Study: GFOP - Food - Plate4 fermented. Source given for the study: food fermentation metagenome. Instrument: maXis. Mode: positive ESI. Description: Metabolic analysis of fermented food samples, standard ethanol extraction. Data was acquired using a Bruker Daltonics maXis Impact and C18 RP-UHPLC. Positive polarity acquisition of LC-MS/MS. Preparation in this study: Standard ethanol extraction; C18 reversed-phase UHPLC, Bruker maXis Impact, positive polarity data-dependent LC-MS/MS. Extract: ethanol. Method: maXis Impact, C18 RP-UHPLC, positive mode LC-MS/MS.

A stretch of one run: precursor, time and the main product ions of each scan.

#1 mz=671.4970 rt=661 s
317.213 107
319.226 212
331.265 74
337.279 60
355.292 102
445.294 99
535.399 52
545.463 56
555.406 72
557.423 64
583.438 123
585.448 145
668.447 161
668.792 95
669.470 78
671.492 999

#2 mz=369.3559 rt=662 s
81.072 109
83.088 78
93.072 74
95.088 206
105.072 178
107.087 203
109.103 341
119.087 225
121.103 195
123.117 167
133.104 338
135.119 395
137.136 82
145.103 87
147.119 999
148.122 150
149.135 257
151.150 78
159.118 105
161.135 690
162.137 93
163.149 72
173.135 135
175.149 266
176.153 72
187.149 138
193.196 86
201.167 126
215.181 205
219.214 70
229.197 78
243.213 76
259.246 108
273.259 74
287.275 89
369.356 497

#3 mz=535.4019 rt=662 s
83.088 35
109.103 41
123.118 59
127.112 33
155.149 37
183.176 40
243.160 51
271.192 59
282.285 35
285.213 56
293.173 58
299.225 56
307.188 33
336.805 33
341.274 58
365.110 40
369.296 51
381.800 47
397.331 89
419.322 58
425.371 157
426.370 40
426.811 37
447.353 67
533.422 142
535.403 999

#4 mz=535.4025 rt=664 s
113.097 36
127.114 128
257.179 120
258.182 37
271.194 185
272.196 42
273.197 37
279.173 43
282.285 79
293.173 76
365.109 212
366.116 44
369.303 95
425.367 249
426.369 62
447.350 97
448.361 53
533.429 42
535.404 999

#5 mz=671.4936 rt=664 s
123.121 19
133.102 20
184.077 19
211.205 22
289.182 20
291.197 17
317.211 192
318.217 41
319.227 48
337.276 58
355.289 52
356.289 24
377.276 19
383.320 17
443.282 70
444.288 27
445.305 18
535.402 18
561.461 23
583.441 89
584.445 47
585.454 39
586.467 16
668.127 36
668.452 63
668.794 38
671.493 999

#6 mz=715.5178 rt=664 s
163.153 37
293.213 45
333.207 227
334.215 42
337.239 64
365.109 48
383.320 61
459.278 65
546.493 47
573.496 529
574.499 241
627.468 86
697.500 44
698.519 52
712.141 121
712.440 38
712.488 182
712.827 64
713.512 61
715.520 999

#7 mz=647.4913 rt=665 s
86.099 18
95.089 21
123.118 17
155.145 18
263.166 82
264.162 19
291.197 31
293.211 76
321.243 112
322.251 24
323.257 26
327.261 84
328.261 22
349.241 18
355.292 77
356.295 25
377.270 20
383.326 22
437.367 17
447.313 24
449.327 17
453.358 20
475.344 86
493.436 18
503.382 20
509.435 17
511.448 28
531.416 108
532.418 37
533.426 43
535.403 22
557.423 36
559.439 18
645.478 332
647.493 999

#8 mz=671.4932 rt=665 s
184.072 74
303.242 49
317.204 75
337.276 185
355.286 104
443.266 68
535.399 51
583.446 58
585.470 39
629.402 38
668.119 104
668.459 213
668.776 75
669.435 46
671.492 999

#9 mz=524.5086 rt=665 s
190.908 50
238.255 90
250.256 999
251.260 205
264.274 55
268.268 121
269.269 40
522.604 517

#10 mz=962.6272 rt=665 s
133.087 48
307.267 226
308.268 46
309.281 286
310.284 62
875.070 40
918.590 33
940.617 29
962.624 999

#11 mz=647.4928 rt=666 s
99.083 19
145.090 15
183.171 13
263.164 62
271.232 14
291.198 14
293.181 15
293.214 69
294.215 20
321.244 108
322.249 23
323.259 36
327.255 81
328.261 19
333.245 15
355.292 58
356.290 26
365.114 22
383.322 27
389.235 19
419.281 17
447.318 56
448.319 16
449.334 16
493.428 15
509.427 18
531.410 57
532.413 17
533.422 33
537.447 18
557.424 19
559.443 39
560.450 16
645.401 19
645.474 288
647.493 999

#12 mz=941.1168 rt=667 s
163.151 35
177.119 28
307.266 171
308.275 52
309.284 213
310.286 65
365.108 38
599.511 24
769.632 67
770.636 42
941.112 999

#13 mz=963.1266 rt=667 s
133.086 58
307.266 107
308.273 64
309.285 281
365.110 58
795.659 49
853.068 55
874.565 54
875.074 153
875.574 99
876.078 61
897.093 57
917.581 42
960.148 44
963.128 999

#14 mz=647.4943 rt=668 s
155.146 8
183.177 11
211.210 14
263.167 14
265.178 9
293.212 72
294.220 10
295.227 15
321.242 147
322.246 30
323.256 21
327.258 65
328.264 23
349.234 15
355.287 35
365.106 13
377.270 11
397.298 10
419.283 23
421.297 14
447.314 60
448.318 17
449.325 12
475.347 15
509.427 9
531.408 41
532.415 12
537.458 30
538.466 10
539.471 9
559.442 77
560.441 43
561.452 34
645.412 8
645.476 66
647.494 999

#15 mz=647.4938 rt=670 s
155.147 8
211.210 12
265.177 18
293.212 111
294.214 22
295.229 31
321.243 49
323.262 17
327.258 36
355.289 86
356.295 19
357.298 9
365.109 9
377.274 9
381.304 15
391.249 9
397.296 12
419.283 73
420.287 18
421.298 37
447.316 11
477.368 9
521.463 12
522.459 8
531.409 10
532.409 8
533.422 9
537.463 21
538.461 13
539.474 16
559.442 96
560.445 36
561.456 47
562.459 8
645.479 19
647.495 999

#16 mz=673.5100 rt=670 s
184.074 71
289.178 56
291.195 25
293.212 77
294.219 36
319.228 25
321.244 43
337.278 89
353.274 47
355.286 29
365.112 49
381.312 35
447.314 37
583.442 49
585.451 81
586.449 27
607.474 24
671.402 24
671.491 429
673.508 999

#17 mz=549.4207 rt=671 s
127.112 77
155.145 39
183.178 37
299.230 54
327.256 176
328.261 49
349.240 49
355.291 147
377.268 62
383.321 179
384.326 78
405.304 82
411.353 111
412.355 32
433.337 55
547.444 29
549.421 999

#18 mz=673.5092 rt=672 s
109.103 25
121.101 17
183.176 18
184.076 34
265.180 37
273.195 49
275.204 39
289.179 19
291.207 15
293.210 81
295.230 28
319.227 61
321.248 28
337.275 18
355.284 33
365.107 24
377.268 17
381.305 59
382.309 19
383.328 19
409.331 17
411.349 16
417.266 16
419.277 36
447.311 22
473.329 38
535.471 18
549.417 33
557.424 29
585.459 54
586.463 44
587.468 34
671.495 140
673.510 999

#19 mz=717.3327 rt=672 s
327.256 57
349.241 46
355.288 48
411.354 57
549.419 999
550.425 360
551.424 65
573.496 143
574.498 80
715.519 62

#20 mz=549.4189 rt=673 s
85.104 12
95.089 22
99.083 29
109.104 17
127.114 23
137.133 10
155.145 36
183.179 21
211.209 14
299.224 81
300.226 11
321.208 42
322.211 7
327.257 114
328.260 25
349.239 36
350.239 10
355.288 64
356.292 24
377.272 37
378.273 8
383.320 42
384.322 22
405.305 24
411.351 151
412.358 51
433.333 67
434.330 24
549.420 999

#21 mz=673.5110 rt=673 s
109.106 17
184.078 42
191.183 20
273.194 25
293.211 51
319.232 67
321.245 51
322.236 17
327.263 19
337.277 45
353.275 42
355.291 42
356.293 18
381.305 25
383.330 20
409.337 23
411.359 20
419.286 27
445.298 17
473.324 19
475.352 24
549.422 80
557.423 22
585.454 57
586.460 30
587.472 42
671.498 104
673.510 999

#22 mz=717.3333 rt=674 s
299.226 45
411.350 62
433.332 43
549.419 999
550.423 311
551.428 70
573.493 127
574.500 57

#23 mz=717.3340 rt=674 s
271.192 43
299.226 53
411.352 82
433.339 61
549.420 999
550.423 412
551.430 42
573.495 132
574.504 67

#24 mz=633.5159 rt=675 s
313.281 37
321.245 199
322.247 47
365.108 38
377.272 109
549.418 64
575.437 106
633.514 999

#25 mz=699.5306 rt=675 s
184.078 36
273.196 40
293.214 114
299.204 27
381.309 45
407.321 40
409.335 27
419.286 54
420.280 28
421.289 34
611.475 40
613.497 37
697.122 26
697.501 68
699.526 999

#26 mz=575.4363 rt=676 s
95.087 70
127.113 69
155.145 68
271.194 209
299.224 229
327.261 100
355.288 164
381.300 52
437.364 190
439.379 178
440.392 108
459.353 96
460.358 51
575.435 999

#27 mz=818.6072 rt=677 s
95.087 47
127.115 54
155.145 147
211.208 71
271.192 316
272.194 53
299.224 701
300.230 133
327.256 127
328.260 48
355.287 569
356.286 94
383.320 303
384.324 85
411.353 81
439.381 999
440.386 404
441.396 85
549.416 100
550.420 69

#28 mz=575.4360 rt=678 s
99.083 49
109.103 29
211.212 25
239.240 33
271.193 238
272.193 37
293.173 56
294.178 27
299.225 44
347.220 23
355.287 37
383.317 39
409.340 32
437.364 198
438.378 48
439.377 60
440.391 25
459.349 96
460.359 22
465.401 26
487.380 26
575.436 999

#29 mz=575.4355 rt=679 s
97.104 6
121.102 8
127.113 49
135.119 8
209.191 7
247.246 9
265.256 27
271.194 144
272.195 22
293.175 53
294.180 15
299.223 10
321.204 6
349.241 7
353.274 6
354.278 6
381.305 8
403.282 6
409.338 65
410.340 24
431.318 23
432.307 11
437.367 19
459.358 6
465.401 121
466.403 47
487.381 55
488.390 19
575.435 999

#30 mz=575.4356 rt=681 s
99.082 14
109.104 13
127.114 45
128.118 10
135.117 18
265.256 16
271.194 124
272.197 34
293.178 45
294.176 9
297.210 19
299.226 17
319.191 12
321.208 18
383.315 11
405.298 9
409.337 80
410.341 23
431.319 24
432.324 10
437.369 14
465.398 152
466.403 45
487.381 71
488.396 18
493.423 10
575.435 999

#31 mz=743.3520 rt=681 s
465.396 68
575.437 999
576.439 341
577.440 88
599.508 259
600.513 138
601.516 46

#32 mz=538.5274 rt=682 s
236.241 81
252.272 141
264.272 999
265.274 222
282.284 184
520.517 46

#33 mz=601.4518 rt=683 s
95.086 21
155.145 50
263.240 21
297.215 21
299.222 85
300.222 29
321.207 53
383.318 19
407.317 77
429.300 66
430.313 17
491.412 109
492.423 51
493.419 17
513.396 80
514.400 28
535.440 52
601.451 999

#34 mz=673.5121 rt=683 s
279.238 16
291.197 78
292.198 27
293.209 16
319.226 66
321.239 28
355.289 53
356.284 19
379.291 13
381.302 16
383.318 32
417.266 35
419.272 21
445.299 34
535.444 26
585.457 63
586.451 23
587.470 35
588.479 14
589.482 19
602.457 34
603.460 26
671.496 19
673.510 999

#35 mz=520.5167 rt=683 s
236.238 94
252.269 145
264.273 999
265.275 265
282.281 221
283.285 66

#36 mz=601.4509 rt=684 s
135.115 62
297.212 107
299.224 76
319.194 46
321.210 49
409.343 85
429.301 41
491.419 219
492.420 68
513.394 69
514.407 28
535.441 390
536.438 91
601.450 999

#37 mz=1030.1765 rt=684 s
133.088 25
177.117 13
309.282 221
310.286 55
941.620 9
942.121 21
942.634 21
943.125 10
950.622 13
963.636 13
964.143 14
1027.195 18
1027.677 26
1028.192 22
1028.668 12
1030.175 999

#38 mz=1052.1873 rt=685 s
89.061 12
133.089 13
309.283 270
310.288 54
963.648 11
964.135 51
964.633 37
965.136 18
965.643 11
972.639 14
973.134 15
985.644 14
986.149 24
986.644 12
1049.201 17
1049.709 31
1050.193 23
1052.190 999

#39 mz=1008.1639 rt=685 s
133.088 20
309.283 272
310.287 56
920.108 13
1005.682 28
1006.186 21
1008.163 999

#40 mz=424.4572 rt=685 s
172.172 21
200.203 124
228.232 35
256.267 37
284.297 21
365.110 15
424.457 999
